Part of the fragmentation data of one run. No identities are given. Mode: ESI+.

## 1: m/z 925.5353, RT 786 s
372.1750(0.160)
549.2055(0.145)
565.2014(0.253)
583.2088(0.272)
625.2242(1.000)
626.2207(0.668)
627.2190(0.419)
628.2207(0.258)
642.2188(0.196)
643.2253(0.355)
644.2335(0.289)
645.2282(0.217)
799.5506(0.174)
905.5335(0.169)
921.5305(0.554)
922.5334(0.758)
923.5299(0.824)
925.5437(0.418)

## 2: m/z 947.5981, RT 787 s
592.2574(0.120)
597.1243(0.122)
598.1639(0.121)
611.1627(0.789)
612.1637(0.456)
613.1612(0.820)
614.1628(0.355)
670.1801(0.446)
671.1814(0.856)
672.1867(0.670)
673.1848(1.000)
674.1833(0.167)
870.5640(0.127)
888.5766(0.129)
943.5523(0.120)
944.6447(0.188)
945.6531(0.177)
947.6059(0.613)

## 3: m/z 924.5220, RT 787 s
521.2500(0.146)
583.2133(0.186)
593.1927(0.233)
625.2208(1.000)
626.2228(0.661)
627.2176(0.587)
628.2170(0.320)
642.2252(0.135)
643.2333(0.506)
644.2303(0.166)
645.2328(0.243)
869.6178(0.138)
903.5125(0.241)
904.5201(0.182)
921.5337(0.745)
922.0260(0.212)
922.5363(0.878)
924.5234(0.317)

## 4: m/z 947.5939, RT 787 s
317.1091(0.072)
377.1225(0.233)
592.2581(0.086)
611.1635(0.513)
612.1717(0.176)
613.1612(0.441)
614.1633(0.167)
661.5292(0.069)
670.1767(0.484)
671.1849(1.000)
672.1821(0.639)
673.1837(0.572)
674.1855(0.276)
887.5859(0.086)
943.5182(0.100)
943.6993(0.092)
944.6337(0.149)
945.6350(0.106)

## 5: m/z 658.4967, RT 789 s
151.0737(0.100)
179.0702(0.223)
207.0642(0.358)
225.0765(1.000)
226.0797(0.123)
377.1948(0.166)
416.2395(0.073)
434.2504(0.098)
437.2115(0.144)
467.3355(0.101)
489.3168(0.266)
490.3227(0.094)
546.3730(0.181)
549.3392(0.274)
550.3415(0.096)
601.4434(0.134)
656.4858(0.185)
658.5015(0.904)

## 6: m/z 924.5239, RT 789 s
565.1973(0.168)
583.2071(0.148)
593.1920(0.176)
594.1920(0.123)
595.1862(0.124)
625.2185(1.000)
626.2248(0.509)
627.2220(0.423)
628.2227(0.176)
642.2219(0.135)
643.2303(0.463)
644.2320(0.164)
645.2266(0.163)
903.5160(0.110)
904.5117(0.136)
921.5280(0.726)
922.5316(0.673)
924.5303(0.368)

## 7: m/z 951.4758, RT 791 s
146.1214(0.057)
537.1352(0.057)
611.1655(0.540)
612.1705(0.179)
613.1649(0.542)
614.1675(0.191)
670.1799(0.393)
671.1879(0.734)
672.1852(0.576)
673.1849(1.000)
674.1879(0.313)
870.5682(0.057)
871.5634(0.064)
947.6092(0.080)
948.6039(0.064)
949.4857(0.754)
949.6206(0.100)
951.4836(0.927)

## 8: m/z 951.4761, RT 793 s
337.1265(0.077)
592.2676(0.088)
611.1651(0.623)
612.1706(0.300)
613.1611(0.771)
614.1658(0.330)
670.1777(0.305)
671.1847(0.922)
672.1822(0.768)
673.1828(0.918)
674.1851(0.333)
675.1880(0.068)
870.5618(0.063)
947.5950(0.075)
948.6170(0.070)
949.4852(0.669)
949.6231(0.094)
951.4832(1.000)

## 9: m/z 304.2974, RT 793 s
212.2345(0.116)
304.2981(1.000)

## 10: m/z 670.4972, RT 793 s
105.0694(0.061)
334.1302(0.052)
359.2172(0.057)
372.2386(0.059)
419.3550(0.047)
425.3323(0.048)
428.2482(0.063)
446.2472(0.148)
447.2488(0.079)
497.3760(0.076)
558.3768(0.284)
559.3771(0.134)
629.3738(0.062)
630.3665(0.069)
667.5261(0.047)
668.5455(0.049)
668.5991(0.056)
670.5023(1.000)

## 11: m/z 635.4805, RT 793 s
153.0562(0.081)
161.0992(0.076)
262.2531(0.092)
284.2628(0.067)
296.1916(0.079)
311.1786(0.115)
337.1780(0.089)
353.2273(0.099)
354.2331(0.101)
579.2971(0.088)
632.4383(0.096)
632.5563(0.053)
632.6493(0.072)
633.4240(0.231)
633.6190(0.117)
635.4833(1.000)

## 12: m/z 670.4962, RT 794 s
146.0853(0.070)
177.0832(0.090)
265.1676(0.085)
316.1107(0.051)
334.1165(0.076)
446.2484(0.230)
448.2567(0.052)
558.3747(0.320)
559.3782(0.144)
668.6625(0.108)
670.5010(1.000)

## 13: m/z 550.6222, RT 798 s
109.0693(0.214)
139.0396(0.071)
145.0994(0.096)
153.0532(0.182)
166.0735(0.066)
181.0477(0.792)
199.0605(0.657)
200.0615(0.136)
264.2748(0.092)
311.1830(0.083)
392.6655(0.085)
427.2855(0.081)
547.4717(0.074)
548.3427(0.066)
548.4322(0.066)
548.4753(0.062)
548.8682(0.073)
550.6270(1.000)

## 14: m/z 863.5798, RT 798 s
225.0873(0.107)
261.1099(0.121)
293.1067(0.141)
311.1113(0.318)
333.0927(0.115)
504.2561(0.151)
549.2899(0.109)
575.4337(0.158)
591.2562(0.138)
605.2755(0.126)
801.5493(0.137)
802.5462(0.115)
803.5635(0.102)
859.5065(0.141)
860.5051(0.113)
861.4995(0.142)
861.5743(0.671)
863.5839(1.000)

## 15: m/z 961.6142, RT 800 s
123.0870(0.104)
303.1241(0.147)
332.1222(0.111)
342.1607(0.122)
349.1278(0.340)
350.1305(0.098)
388.1719(0.125)
389.1777(0.102)
599.2109(0.120)
600.2161(0.100)
627.2422(0.100)
898.6452(0.131)
899.6378(0.171)
901.5979(0.120)
957.6498(0.141)
958.6602(0.732)
959.6609(0.628)
961.6198(1.000)

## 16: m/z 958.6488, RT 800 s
285.1045(0.084)
303.1240(0.086)
308.1284(0.071)
349.1290(0.400)
350.1354(0.100)
367.1353(0.098)
388.1826(0.074)
406.1930(0.121)
409.1581(0.077)
465.2189(0.094)
541.8113(0.075)
789.4650(0.082)
896.6289(0.086)
898.6351(0.161)
901.6077(0.127)
955.6407(0.093)
956.6463(0.367)
958.6575(1.000)

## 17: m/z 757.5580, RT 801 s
105.0660(0.056)
188.0495(0.059)
219.1015(0.058)
226.0582(0.078)
300.0631(0.065)
392.2698(0.088)
431.2513(0.140)
432.2360(0.152)
515.3875(0.222)
516.4088(0.059)
568.2497(0.068)
586.3022(0.069)
623.2839(0.069)
645.4394(0.185)
646.4421(0.087)
649.4011(0.058)
755.6416(0.064)
757.5671(1.000)

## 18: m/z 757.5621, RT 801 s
149.0427(0.053)
319.1300(0.055)
320.1349(0.076)
431.2520(0.063)
432.2417(0.086)
491.3790(0.047)
515.3016(0.058)
515.3857(0.169)
516.3736(0.055)
533.3177(0.100)
534.3219(0.051)
543.3702(0.104)
561.3881(0.066)
645.4424(0.091)
646.4465(0.089)
754.5838(0.071)
755.6476(0.054)
757.5693(1.000)

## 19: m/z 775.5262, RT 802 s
79.0112(0.052)
122.0916(0.068)
132.0986(0.065)
265.0701(0.087)
303.1252(0.052)
354.2372(0.073)
370.2240(0.067)
400.8614(0.056)
480.0139(0.063)
481.8370(0.052)
551.2764(0.056)
663.4014(0.137)
664.4144(0.085)
699.5349(0.053)
715.5125(0.073)
719.4824(0.065)
773.5970(0.092)
775.5331(1.000)

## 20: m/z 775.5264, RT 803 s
132.1012(0.047)
220.1058(0.053)
307.0790(0.040)
354.2470(0.044)
356.2600(0.049)
493.2809(0.050)
551.2783(0.071)
589.3373(0.045)
607.3440(0.053)
663.4091(0.187)
663.4753(0.043)
664.4055(0.080)
665.4080(0.051)
666.4182(0.048)
719.4592(0.055)
720.4764(0.048)
773.5694(0.068)
775.5339(1.000)

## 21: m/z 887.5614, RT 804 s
503.2460(0.039)
531.2404(0.220)
532.2440(0.097)
548.2413(0.065)
549.2502(0.160)
550.2511(0.061)
559.2327(0.172)
560.2379(0.070)
590.2516(0.040)
591.2612(1.000)
592.2627(0.360)
593.2641(0.094)
608.2644(0.208)
609.2704(0.479)
610.2731(0.188)
611.2817(0.036)
869.5618(0.040)
887.5690(0.677)

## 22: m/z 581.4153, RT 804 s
157.0982(0.079)
180.0964(0.082)
185.1356(0.047)
217.1620(0.052)
220.0997(0.081)
259.2055(0.066)
313.1843(0.155)
341.2117(0.058)
342.2124(0.069)
355.1805(0.067)
418.2768(0.069)
492.3543(0.079)
539.4302(0.073)
579.3588(0.049)
579.4363(0.061)
579.5038(0.096)
579.5539(0.069)
581.4221(1.000)

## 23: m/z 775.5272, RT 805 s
221.0802(0.053)
267.0845(0.080)
268.0865(0.064)
285.0982(0.079)
551.2805(0.085)
553.2918(0.039)
589.3301(0.040)
607.3967(0.039)
663.4061(0.193)
664.4060(0.095)
665.4199(0.058)
717.5300(0.128)
719.4671(0.073)
771.6333(0.043)
772.5677(0.076)
773.3317(0.044)
773.4001(0.053)
775.5325(1.000)

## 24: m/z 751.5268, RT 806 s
263.0922(0.062)
336.8652(0.045)
341.1496(0.049)
412.9405(0.044)
437.2035(0.061)
469.2680(0.183)
470.2943(0.056)
495.2929(0.041)
496.2980(0.052)
497.3163(0.132)
523.3257(0.087)
709.3778(0.046)
710.3692(0.046)
711.3745(0.045)
748.5188(0.065)
749.5057(0.075)
749.7681(0.043)
751.5350(1.000)

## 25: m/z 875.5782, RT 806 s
259.0966(0.052)
260.1067(0.071)
305.1028(0.144)
306.1078(0.064)
323.1121(0.300)
341.2194(0.062)
362.1579(0.052)
445.2544(0.056)
501.3101(0.060)
705.4464(0.064)
760.4922(0.071)
812.5894(0.116)
815.5662(0.158)
816.5648(0.084)
871.6009(0.114)
872.6216(0.484)
873.6176(0.312)
875.5886(1.000)

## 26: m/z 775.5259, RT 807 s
175.0750(0.051)
222.0800(0.084)
247.0598(0.081)
249.0758(0.093)
267.0871(0.071)
285.0914(0.060)
305.1681(0.063)
391.2780(0.055)
454.2892(0.048)
551.2796(0.048)
663.4088(0.110)
664.4030(0.075)
665.4190(0.071)
717.5363(0.077)
718.5362(0.060)
772.5329(0.049)
773.5637(0.084)
775.5323(1.000)

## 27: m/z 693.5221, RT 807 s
130.0925(0.067)
188.0497(0.067)
219.0906(0.093)
323.1389(0.043)
411.2758(0.114)
454.8065(0.065)
675.4095(0.058)
690.4516(0.075)
690.5121(0.065)
691.4599(0.195)
691.5037(0.089)
693.5247(1.000)

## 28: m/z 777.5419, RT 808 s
175.0753(0.082)
221.0805(0.147)
239.0901(0.128)
249.0745(0.154)
265.0714(0.089)
267.0878(0.271)
285.0945(0.145)
390.2612(0.083)
493.2859(0.086)
523.3195(0.113)
553.2911(0.085)
606.4050(0.084)
663.4051(0.260)
664.4092(0.101)
717.5300(0.171)
718.5333(0.149)
775.5292(0.896)
777.5484(1.000)

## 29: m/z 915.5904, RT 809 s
519.1894(0.228)
538.2131(0.190)
549.2181(0.196)
565.2017(0.310)
577.2968(0.170)
590.2555(0.194)
591.2552(0.484)
592.2654(0.328)
593.1914(0.316)
609.2830(0.176)
621.2662(0.318)
625.2232(1.000)
639.2789(0.160)
642.2184(0.226)
643.2403(0.662)
903.5074(0.200)
912.5537(0.224)
912.6097(0.170)

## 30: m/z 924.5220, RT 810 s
519.1941(0.075)
583.2085(0.134)
585.2048(0.087)
593.1921(0.181)
594.1967(0.086)
625.2191(1.000)
626.2260(0.430)
627.2169(0.422)
628.2227(0.142)
642.2220(0.103)
643.2304(0.318)
644.2285(0.218)
645.2302(0.144)
646.2381(0.098)
905.5165(0.076)
921.5307(0.706)
922.5332(0.787)
924.5329(0.245)

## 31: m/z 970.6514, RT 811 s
354.1738(0.079)
363.1367(0.059)
372.1785(0.055)
377.1635(0.053)
400.1788(0.067)
401.1753(0.079)
418.1895(0.110)
446.2470(0.053)
629.2262(0.060)
798.5186(0.082)
910.6404(0.117)
911.6479(0.157)
913.6273(0.050)
966.5421(0.048)
967.5668(0.048)
967.6996(0.052)
968.8615(0.062)
970.6578(1.000)

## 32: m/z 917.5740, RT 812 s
565.2042(0.162)
582.1978(0.083)
583.2208(0.175)
591.2589(0.135)
593.1950(0.396)
594.1976(0.093)
621.2640(0.130)
625.2198(1.000)
626.2286(0.339)
627.2175(0.221)
638.2735(0.084)
639.2781(0.096)
642.2271(0.165)
643.2312(0.432)
644.2332(0.181)
903.5231(0.163)
904.5288(0.152)
915.5936(0.156)

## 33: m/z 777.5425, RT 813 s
183.0766(0.102)
219.0966(0.124)
222.0876(0.119)
223.0926(0.107)
249.0798(0.219)
250.0818(0.118)
267.0849(0.385)
268.0840(0.222)
374.2515(0.118)
388.2478(0.116)
491.2687(0.122)
497.3080(0.130)
498.3065(0.116)
521.3165(0.185)
663.4026(0.150)
775.5294(0.827)
775.7175(0.135)
777.5431(1.000)

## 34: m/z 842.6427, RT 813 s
153.0660(0.220)
207.0994(0.205)
234.1507(0.244)
235.0978(0.239)
279.0895(0.470)
449.2335(0.249)
561.3447(0.299)
567.2955(0.270)
568.3091(0.304)
621.3696(0.199)
647.4762(0.199)
673.4608(0.252)
733.4849(0.388)
734.5416(0.220)
785.5979(0.491)
786.5846(0.312)
839.6616(0.312)
842.6436(1.000)

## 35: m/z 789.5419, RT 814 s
122.0940(0.075)
134.0986(0.079)
235.0949(0.083)
251.0921(0.079)
274.2689(0.071)
279.0902(0.120)
280.0852(0.077)
368.2588(0.119)
548.3986(0.090)
562.3363(0.079)
617.3941(0.124)
675.4584(0.069)
677.4255(0.246)
678.4497(0.089)
730.5122(0.078)
786.5874(0.196)
787.5834(0.151)
789.5481(1.000)

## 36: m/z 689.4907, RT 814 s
178.0670(0.055)
353.1242(0.051)
358.2175(0.076)
389.2313(0.092)
390.2437(0.076)
403.2289(0.055)
465.2479(0.221)
495.7359(0.082)
577.3690(0.285)
578.3755(0.057)
607.3741(0.075)
666.4464(0.075)
685.5453(0.052)
686.5489(0.131)
686.6171(0.059)
687.4611(0.144)
687.5167(0.376)
689.5005(1.000)

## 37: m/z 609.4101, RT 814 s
219.0867(0.046)
220.0938(0.083)
224.1397(0.068)
283.2654(0.054)
441.2318(0.053)
607.4692(0.089)
609.4169(1.000)

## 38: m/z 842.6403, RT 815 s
207.1005(0.172)
235.0927(0.220)
251.0889(0.179)
261.0709(0.181)
279.0871(1.000)
280.0848(0.179)
297.0969(0.346)
567.2929(0.284)
584.2432(0.172)
621.3611(0.181)
673.4669(0.395)
733.4873(0.420)
734.4782(0.358)
785.5931(0.516)
786.5932(0.252)
839.6846(0.303)
840.6565(0.220)
842.6500(0.881)

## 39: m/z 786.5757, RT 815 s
134.0892(0.163)
261.0691(0.154)
279.0865(0.315)
354.2496(0.263)
368.2504(0.145)
465.2663(0.145)
547.2926(0.150)
548.3930(0.232)
565.3044(0.178)
617.3888(0.148)
673.4543(0.169)
674.4586(0.165)
677.4225(0.464)
678.4377(0.176)
730.5281(0.163)
731.5226(0.161)
784.5691(0.373)
786.5832(1.000)

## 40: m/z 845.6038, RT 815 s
189.0892(0.035)
207.1008(0.047)
235.0981(0.045)
261.0751(0.057)
279.0861(0.228)
297.0959(0.118)
561.3387(0.045)
567.2962(0.093)
673.4645(0.134)
674.4643(0.036)
733.4848(0.073)
734.4847(0.063)
785.5959(0.158)
786.5955(0.102)
787.5928(0.046)
842.6489(0.127)
843.6487(0.091)
845.6120(1.000)

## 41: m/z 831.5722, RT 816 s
222.1590(0.033)
225.1208(0.037)
391.2823(0.061)
392.2842(0.058)
466.2285(0.047)
480.2471(0.036)
503.2410(0.035)
538.2554(0.036)
552.2708(0.354)
553.2814(0.714)
554.2826(0.206)
555.2821(0.035)
576.4277(0.033)
828.5578(0.040)
828.6379(0.147)
829.5508(0.035)
829.6288(0.187)
831.5769(1.000)

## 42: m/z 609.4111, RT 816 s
304.1829(0.034)
310.3069(0.023)
340.3153(0.027)
441.2342(0.044)
442.2227(0.034)
606.4282(0.078)
606.4835(0.041)
607.4333(0.038)
609.4172(1.000)

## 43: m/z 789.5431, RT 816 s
207.1008(0.060)
252.0925(0.033)
261.0778(0.041)
279.0869(0.187)
280.0924(0.042)
548.3984(0.046)
565.2921(0.059)
566.3025(0.051)
617.3989(0.081)
674.4559(0.060)
675.4497(0.038)
677.4214(0.153)
678.4387(0.077)
679.4465(0.040)
729.5338(0.067)
786.5849(0.260)
787.5854(0.199)
789.5516(1.000)

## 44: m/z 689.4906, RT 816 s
180.0835(0.046)
188.0532(0.072)
286.2415(0.044)
353.1264(0.053)
372.2269(0.046)
447.2472(0.048)
465.2493(0.134)
466.2479(0.050)
547.2796(0.044)
577.3722(0.226)
578.3729(0.087)
675.3939(0.047)
685.9947(0.059)
686.5524(0.085)
686.6262(0.059)
687.5151(0.106)
687.5794(0.105)
689.4986(1.000)

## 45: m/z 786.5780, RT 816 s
140.0534(0.141)
207.0999(0.150)
235.0975(0.220)
279.0867(0.807)
281.0973(0.144)
354.2397(0.210)
368.2583(0.159)
562.3240(0.165)
565.2860(0.185)
617.4027(0.377)
672.4490(0.270)
674.4593(0.498)
677.4208(1.000)
678.4318(0.301)
729.5274(0.192)
784.4980(0.144)
784.5713(0.307)
786.5846(0.929)

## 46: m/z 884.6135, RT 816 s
503.2471(0.048)
515.2427(0.067)
531.2418(0.272)
532.2462(0.072)
536.2450(0.050)
548.2422(0.102)
549.2505(0.176)
550.2562(0.064)
559.2352(0.213)
560.2368(0.094)
591.2626(1.000)
592.2659(0.315)
593.2665(0.071)
608.2640(0.161)
609.2722(0.483)
610.2753(0.146)
869.5610(0.090)
884.6250(0.060)

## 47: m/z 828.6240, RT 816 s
180.0889(0.067)
391.2788(0.060)
419.1971(0.068)
477.3182(0.134)
499.2307(0.069)
508.2894(0.077)
551.2493(0.060)
552.2706(0.698)
553.2816(1.000)
553.4852(0.102)
554.2853(0.476)
555.2952(0.095)
575.4147(0.078)
576.2962(0.068)
576.4277(0.058)
716.4107(0.054)
784.4537(0.083)
826.6005(0.093)

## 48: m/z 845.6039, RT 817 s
207.1022(0.063)
233.0821(0.053)
235.0963(0.144)
261.0751(0.067)
279.0877(0.260)
280.0896(0.072)
297.0971(0.108)
561.3423(0.049)
567.2960(0.071)
673.4674(0.060)
674.4691(0.067)
733.4824(0.113)
734.4895(0.062)
785.5901(0.160)
786.5977(0.069)
842.6534(0.072)
843.6111(0.121)
845.6102(1.000)

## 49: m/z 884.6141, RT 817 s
503.2440(0.066)
515.2466(0.060)
531.2375(0.344)
532.2418(0.102)
536.2460(0.047)
548.2412(0.091)
549.2491(0.170)
550.2509(0.076)
559.2350(0.264)
560.2369(0.113)
591.2606(1.000)
592.2651(0.339)
593.2670(0.061)
608.2654(0.221)
609.2717(0.514)
610.2715(0.180)
869.5627(0.074)
884.6205(0.126)

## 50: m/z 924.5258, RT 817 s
583.2123(0.255)
584.2070(0.167)
586.2052(0.115)
593.1968(0.140)
625.2206(1.000)
626.2254(0.511)
627.2199(0.526)
628.2202(0.251)
642.2239(0.259)
643.2327(0.883)
644.2281(0.228)
645.2261(0.341)
646.2295(0.195)
905.5234(0.121)
921.5288(0.872)
922.0004(0.147)
922.5306(0.768)
924.5391(0.357)

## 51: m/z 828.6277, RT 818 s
135.1120(0.043)
188.0521(0.042)
363.2522(0.040)
391.2742(0.092)
459.3211(0.038)
465.2384(0.065)
477.3060(0.064)
551.2645(0.059)
552.2712(0.304)
553.2810(1.000)
554.2879(0.361)
555.2841(0.037)
575.4670(0.038)
824.5590(0.046)
825.5853(0.063)
826.4911(0.046)
826.5320(0.113)
828.6268(0.145)

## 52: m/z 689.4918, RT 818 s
173.0309(0.084)
188.0514(0.198)
219.1013(0.110)
353.1692(0.081)
355.1333(0.079)
388.2318(0.081)
389.2354(0.098)
406.3877(0.084)
465.2427(0.198)
467.2559(0.146)
533.3670(0.081)
577.3733(0.176)
579.3824(0.417)
580.3878(0.106)
581.4086(0.094)
686.3583(0.108)
687.4785(0.091)
689.4983(1.000)

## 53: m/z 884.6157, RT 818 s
503.2382(0.057)
515.2460(0.095)
531.2408(0.349)
532.2440(0.092)
536.2537(0.053)
548.2407(0.093)
549.2501(0.246)
550.2540(0.067)
559.2340(0.196)
591.2619(1.000)
592.2650(0.272)
593.2639(0.093)
608.2639(0.216)
609.2671(0.458)
610.2733(0.184)
869.5587(0.076)
870.5571(0.057)
884.6218(0.265)

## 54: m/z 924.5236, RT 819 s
566.1934(0.112)
576.1814(0.125)
583.2068(0.128)
585.2088(0.118)
593.1990(0.130)
625.2213(0.749)
626.2252(0.533)
627.2198(0.432)
642.2273(0.137)
643.2322(0.810)
644.2283(0.441)
645.2317(0.359)
903.5297(0.113)
921.5280(1.000)
921.6654(0.110)
922.0111(0.154)
922.5318(0.721)
924.5358(0.345)

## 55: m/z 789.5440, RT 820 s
207.1012(0.065)
233.0823(0.036)
235.0968(0.044)
251.0948(0.030)
261.0771(0.041)
279.0873(0.200)
280.0912(0.045)
297.0984(0.082)
505.2782(0.027)
617.4042(0.115)
618.4053(0.036)
677.4283(0.066)
678.4280(0.031)
729.5288(0.137)
730.5336(0.066)
786.5861(0.090)
787.5894(0.054)
789.5514(1.000)

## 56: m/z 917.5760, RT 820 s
146.1145(0.122)
551.2640(0.339)
552.2759(0.223)
583.2088(0.138)
584.2092(0.140)
584.2682(0.097)
593.1936(0.194)
625.2211(0.655)
625.3228(0.103)
626.2227(0.331)
627.2225(0.215)
639.2803(0.112)
640.2805(0.121)
642.2245(0.344)
643.2300(1.000)
644.2299(0.400)
645.2347(0.187)
917.5778(0.625)

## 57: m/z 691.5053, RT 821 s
134.0949(0.037)
183.1174(0.028)
188.0515(0.102)
225.1327(0.028)
290.2935(0.028)
429.2782(0.033)
465.2457(0.098)
465.8464(0.028)
467.2593(0.096)
468.2651(0.044)
577.3736(0.134)
578.3691(0.038)
579.3901(0.249)
580.3928(0.094)
688.5809(0.050)
689.3820(0.060)
689.4980(0.501)
691.5125(1.000)

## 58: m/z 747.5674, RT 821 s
107.0876(0.080)
190.1189(0.074)
298.1979(0.084)
373.2578(0.068)
479.4313(0.109)
521.2977(0.087)
522.3180(0.073)
523.3151(0.102)
555.4802(0.093)
635.4528(0.135)
636.4584(0.087)
709.3908(0.189)
744.5377(0.073)
744.6224(0.070)
745.3510(0.065)
745.5159(0.134)
745.5655(0.194)
747.5779(1.000)

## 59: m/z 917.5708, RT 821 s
146.1176(0.168)
551.2664(0.217)
552.2708(0.177)
582.2093(0.110)
583.2094(0.284)
584.1995(0.113)
585.2313(0.095)
591.2512(0.097)
606.2393(0.094)
625.2199(1.000)
626.2279(0.229)
627.2224(0.165)
639.2823(0.163)
642.2235(0.165)
643.2331(0.531)
644.2355(0.173)
645.2310(0.144)
917.5751(0.236)

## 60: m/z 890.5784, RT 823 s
531.2358(0.338)
548.2529(0.149)
549.2598(0.205)
550.2525(0.144)
559.2413(0.146)
591.2593(0.808)
592.2565(0.503)
608.2729(0.184)
609.2672(0.396)
610.2770(0.311)
611.2881(0.114)
612.2858(0.133)
869.5494(0.130)
886.6169(0.284)
887.5742(1.000)
887.6480(0.514)
888.5742(0.754)
888.6431(0.289)

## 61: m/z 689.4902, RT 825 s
192.9482(0.044)
353.1136(0.039)
389.2278(0.078)
390.2515(0.045)
409.1862(0.055)
449.2516(0.048)
465.2443(0.121)
466.2715(0.062)
467.2599(0.080)
521.2955(0.044)
577.3734(0.464)
578.3715(0.155)
579.3856(0.131)
580.3893(0.048)
686.0017(0.057)
686.5522(0.041)
687.5278(0.063)
689.4991(1.000)

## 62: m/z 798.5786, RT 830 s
113.0275(0.078)
133.1024(0.058)
134.0959(0.089)
141.0509(0.056)
188.0539(0.074)
219.1016(0.061)
250.1246(0.106)
445.1737(0.065)
497.3179(0.058)
520.2734(0.064)
521.2766(0.056)
574.3357(0.069)
686.4577(0.185)
687.4582(0.152)
783.8842(0.065)
795.5994(0.065)
796.6389(0.079)
798.5801(1.000)

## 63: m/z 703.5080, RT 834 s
349.1295(0.010)
367.1373(0.013)
461.2546(0.021)
479.2633(0.107)
480.2654(0.038)
481.2708(0.010)
535.3302(0.017)
591.3874(0.272)
592.3914(0.113)
593.3917(0.028)
647.4460(0.016)
701.5358(0.014)
701.6686(0.006)
701.7283(0.006)
703.5141(1.000)

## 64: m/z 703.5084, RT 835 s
349.1286(0.008)
367.1405(0.012)
405.1895(0.007)
461.2532(0.013)
479.2628(0.083)
480.2650(0.028)
481.2649(0.006)
517.3128(0.008)
535.3254(0.008)
591.3895(0.253)
592.3906(0.081)
593.3956(0.021)
594.3938(0.006)
647.4451(0.010)
701.5289(0.007)
703.5141(1.000)

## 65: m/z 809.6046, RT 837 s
128.1074(0.050)
146.1193(0.041)
158.1162(0.031)
253.0721(0.036)
274.0010(0.032)
440.2714(0.039)
456.4010(0.033)
461.2376(0.035)
508.2787(0.040)
533.2618(0.032)
534.0689(0.034)
534.2601(0.372)
535.2673(1.000)
536.2722(0.343)
537.2932(0.036)
703.5063(0.042)
807.5308(0.032)
809.6024(0.226)

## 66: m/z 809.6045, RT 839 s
128.1044(0.032)
130.1556(0.026)
146.1171(0.026)
235.0587(0.029)
300.2099(0.038)
437.2332(0.028)
447.2172(0.025)
490.2661(0.026)
507.2693(0.057)
508.2834(0.039)
534.2653(0.302)
535.2668(1.000)
535.3740(0.035)
536.2780(0.143)
537.2753(0.024)
551.3934(0.029)
807.5558(0.048)
809.6094(0.262)

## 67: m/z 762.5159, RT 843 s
100.0707(0.109)
102.1269(0.082)
418.2873(0.068)
439.1994(0.173)
495.2623(0.568)
496.2675(0.273)
504.8488(0.059)
551.3265(0.486)
552.3298(0.234)
553.3384(0.090)
607.3887(0.207)
608.3962(0.062)
663.4499(1.000)
664.4539(0.418)
665.4535(0.156)
717.7342(0.059)
725.3633(0.142)
759.5681(0.073)

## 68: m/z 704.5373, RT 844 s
190.1225(0.158)
245.1171(0.129)
286.1443(0.212)
287.1427(0.122)
304.1543(0.227)
305.1628(0.107)
322.1668(0.260)
323.1657(0.129)
350.1555(0.199)
434.2856(0.098)
495.2708(0.183)
591.3869(0.183)
663.4482(0.095)
701.4019(0.147)
701.5330(0.163)
702.4291(0.105)
702.5373(0.216)
704.5408(1.000)

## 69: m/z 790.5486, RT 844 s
122.0936(0.102)
123.0976(0.054)
124.0847(0.078)
128.1061(1.000)
128.1429(0.050)
129.1088(0.103)
130.1585(0.216)
131.1665(0.033)
133.0740(0.030)
215.1409(0.023)
495.2626(0.087)
496.2656(0.028)
551.3281(0.052)
607.3959(0.023)
663.4542(0.109)
664.4560(0.125)
665.4619(0.032)
685.4178(0.025)

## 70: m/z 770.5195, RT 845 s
107.8902(0.053)
108.0805(1.000)
109.0764(0.201)
110.0682(0.045)
175.0741(0.045)
192.0894(0.049)
480.3319(0.047)
483.1606(0.054)
495.2608(0.072)
497.2632(0.040)
663.4471(0.079)
664.4468(0.067)
725.3837(0.157)
726.3805(0.051)
727.3733(0.152)
728.3776(0.108)
768.6406(0.051)
768.7042(0.046)

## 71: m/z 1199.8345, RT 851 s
226.9458(0.021)
521.6875(0.029)
537.3934(1.000)
538.3966(0.395)
539.3946(0.123)
607.3953(0.025)
664.4584(0.040)
685.4349(0.244)
686.4323(0.119)
687.4332(0.042)
1199.8419(0.087)

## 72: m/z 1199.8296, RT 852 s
272.7853(0.042)
299.3145(0.040)
535.4482(0.031)
536.9705(0.039)
537.3939(1.000)
538.3988(0.339)
538.4712(0.049)
539.4008(0.096)
608.4148(0.031)
664.4344(0.051)
685.4365(0.245)
686.4429(0.157)
687.4463(0.034)
1199.8317(0.049)

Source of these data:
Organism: Cyanobacteria
Acquired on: maXis
Preparation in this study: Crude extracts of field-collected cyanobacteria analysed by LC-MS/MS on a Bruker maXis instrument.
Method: maXis LC-MS/MS
Material: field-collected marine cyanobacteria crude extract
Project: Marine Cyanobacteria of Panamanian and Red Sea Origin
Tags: cyanobacteria
